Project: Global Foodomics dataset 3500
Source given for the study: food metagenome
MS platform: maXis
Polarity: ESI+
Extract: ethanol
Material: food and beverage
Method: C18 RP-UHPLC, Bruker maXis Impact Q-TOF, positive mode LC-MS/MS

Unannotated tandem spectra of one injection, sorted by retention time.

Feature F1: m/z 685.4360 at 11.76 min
| m/e | rel_int |
| :-: | :-: |
| 317.878 | 0.5 |
| 685.436 | 100.0 |

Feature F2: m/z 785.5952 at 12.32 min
| m/e | rel_int |
| :-: | :-: |
| 226.952 | 4.6 |
| 544.923 | 5.9 |
| 558.849 | 6.1 |
| 783.450 | 4.3 |
| 783.640 | 4.2 |
| 785.596 | 100.0 |

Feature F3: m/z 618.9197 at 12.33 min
| m/e | rel_int |
| :-: | :-: |
| 195.973 | 13.5 |
| 393.968 | 11.1 |
| 413.976 | 15.8 |
| 415.974 | 12.2 |
| 475.994 | 14.0 |
| 477.989 | 17.5 |
| 540.004 | 36.8 |
| 558.014 | 13.3 |
| 615.580 | 100.0 |
| 616.581 | 70.9 |

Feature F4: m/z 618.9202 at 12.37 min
| m/e | rel_int |
| :-: | :-: |
| 331.952 | 10.4 |
| 368.952 | 9.1 |
| 393.975 | 14.1 |
| 455.987 | 8.3 |
| 477.991 | 16.7 |
| 540.004 | 48.4 |
| 558.022 | 9.8 |
| 615.526 | 8.5 |
| 615.579 | 100.0 |
| 616.582 | 69.7 |

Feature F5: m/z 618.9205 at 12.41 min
| m/e | rel_int |
| :-: | :-: |
| 195.971 | 15.0 |
| 331.952 | 14.7 |
| 368.947 | 18.3 |
| 393.969 | 12.6 |
| 455.991 | 12.1 |
| 477.990 | 34.9 |
| 540.005 | 57.6 |
| 558.017 | 27.0 |
| 615.579 | 93.9 |
| 616.582 | 100.0 |

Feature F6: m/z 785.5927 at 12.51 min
| m/e | rel_int |
| :-: | :-: |
| 263.956 | 3.4 |
| 317.877 | 2.4 |
| 558.848 | 3.7 |
| 783.467 | 3.0 |
| 783.673 | 3.0 |
| 785.594 | 100.0 |

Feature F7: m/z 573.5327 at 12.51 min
| m/e | rel_int |
| :-: | :-: |
| 152.968 | 5.7 |
| 195.972 | 18.8 |
| 213.984 | 9.7 |
| 325.945 | 6.3 |
| 570.601 | 7.4 |
| 571.606 | 5.7 |
| 573.532 | 100.0 |

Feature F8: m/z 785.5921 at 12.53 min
| m/e | rel_int |
| :-: | :-: |
| 263.961 | 2.4 |
| 490.854 | 2.7 |
| 508.869 | 2.3 |
| 558.839 | 2.6 |
| 782.539 | 3.2 |
| 785.593 | 100.0 |

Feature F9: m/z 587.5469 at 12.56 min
| m/e | rel_int |
| :-: | :-: |
| 158.965 | 4.8 |
| 195.971 | 9.1 |
| 220.953 | 6.7 |
| 237.980 | 3.3 |
| 321.919 | 3.3 |
| 368.952 | 11.6 |
| 584.607 | 8.1 |
| 585.530 | 46.8 |
| 585.610 | 3.7 |
| 587.546 | 100.0 |

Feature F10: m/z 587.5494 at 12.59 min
| m/e | rel_int |
| :-: | :-: |
| 87.979 | 4.7 |
| 152.966 | 7.0 |
| 195.972 | 4.9 |
| 220.954 | 5.8 |
| 237.980 | 8.6 |
| 368.953 | 9.5 |
| 584.611 | 7.2 |
| 585.534 | 59.4 |
| 585.612 | 5.4 |
| 587.547 | 100.0 |

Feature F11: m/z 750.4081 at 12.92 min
| m/e | rel_int |
| :-: | :-: |
| 368.948 | 7.0 |
| 386.956 | 4.0 |
| 709.379 | 100.0 |
| 710.385 | 41.0 |
| 711.381 | 50.2 |
| 712.377 | 13.1 |
| 713.387 | 4.2 |

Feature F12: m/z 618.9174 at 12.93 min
| m/e | rel_int |
| :-: | :-: |
| 195.972 | 26.0 |
| 331.949 | 19.1 |
| 351.959 | 23.6 |
| 415.980 | 14.4 |
| 455.980 | 22.9 |
| 477.993 | 31.8 |
| 540.006 | 100.0 |
| 558.012 | 15.3 |
| 615.580 | 34.2 |
| 616.586 | 20.7 |

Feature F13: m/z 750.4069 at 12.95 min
| m/e | rel_int |
| :-: | :-: |
| 709.380 | 100.0 |
| 710.382 | 51.7 |
| 711.379 | 53.9 |
| 712.377 | 14.7 |
| 713.386 | 4.2 |

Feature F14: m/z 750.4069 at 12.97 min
| m/e | rel_int |
| :-: | :-: |
| 709.381 | 100.0 |
| 710.383 | 56.5 |
| 711.380 | 52.1 |
| 712.383 | 15.3 |

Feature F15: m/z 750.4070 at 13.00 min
| m/e | rel_int |
| :-: | :-: |
| 709.380 | 100.0 |
| 710.383 | 49.4 |
| 711.379 | 51.4 |
| 712.383 | 18.2 |
| 713.385 | 4.6 |

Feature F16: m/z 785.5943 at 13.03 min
| m/e | rel_int |
| :-: | :-: |
| 158.964 | 4.9 |
| 226.951 | 5.1 |
| 331.941 | 5.1 |
| 508.869 | 7.7 |
| 558.848 | 7.2 |
| 626.831 | 4.9 |
| 783.191 | 9.7 |
| 783.506 | 9.3 |
| 785.595 | 100.0 |

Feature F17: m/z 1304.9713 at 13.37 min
| m/e | rel_int |
| :-: | :-: |
| 701.962 | 100.0 |
| 702.967 | 12.2 |
| 703.961 | 38.7 |
| 711.963 | 6.9 |
| 713.951 | 5.4 |
| 1304.971 | 9.7 |

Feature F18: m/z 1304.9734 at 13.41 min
| m/e | rel_int |
| :-: | :-: |
| 701.961 | 100.0 |
| 702.956 | 10.4 |
| 703.958 | 54.8 |
| 704.964 | 9.3 |
| 711.961 | 9.0 |
| 713.953 | 5.5 |
| 1304.967 | 21.8 |

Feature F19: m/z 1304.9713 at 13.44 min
| m/e | rel_int |
| :-: | :-: |
| 701.961 | 100.0 |
| 702.962 | 14.8 |
| 703.958 | 41.7 |
| 704.961 | 6.8 |
| 711.956 | 8.0 |
| 713.960 | 5.9 |
| 1304.975 | 11.6 |

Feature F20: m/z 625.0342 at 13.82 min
| m/e | rel_int |
| :-: | :-: |
| 477.989 | 4.1 |
| 540.006 | 11.0 |
| 622.029 | 100.0 |
| 623.032 | 16.7 |

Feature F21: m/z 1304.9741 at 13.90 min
| m/e | rel_int |
| :-: | :-: |
| 622.033 | 4.4 |
| 701.961 | 100.0 |
| 702.959 | 15.6 |
| 703.957 | 40.8 |
| 704.957 | 6.0 |
| 711.951 | 8.5 |
| 1304.968 | 9.6 |

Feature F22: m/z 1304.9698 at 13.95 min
| m/e | rel_int |
| :-: | :-: |
| 622.030 | 4.4 |
| 701.959 | 100.0 |
| 702.966 | 19.2 |
| 703.957 | 35.1 |
| 704.971 | 6.9 |
| 711.957 | 6.1 |
| 1304.973 | 17.3 |

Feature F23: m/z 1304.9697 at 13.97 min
| m/e | rel_int |
| :-: | :-: |
| 622.028 | 6.2 |
| 681.951 | 4.5 |
| 701.960 | 100.0 |
| 702.965 | 14.9 |
| 703.962 | 44.0 |
| 704.955 | 6.4 |
| 711.957 | 7.7 |
| 713.953 | 6.5 |
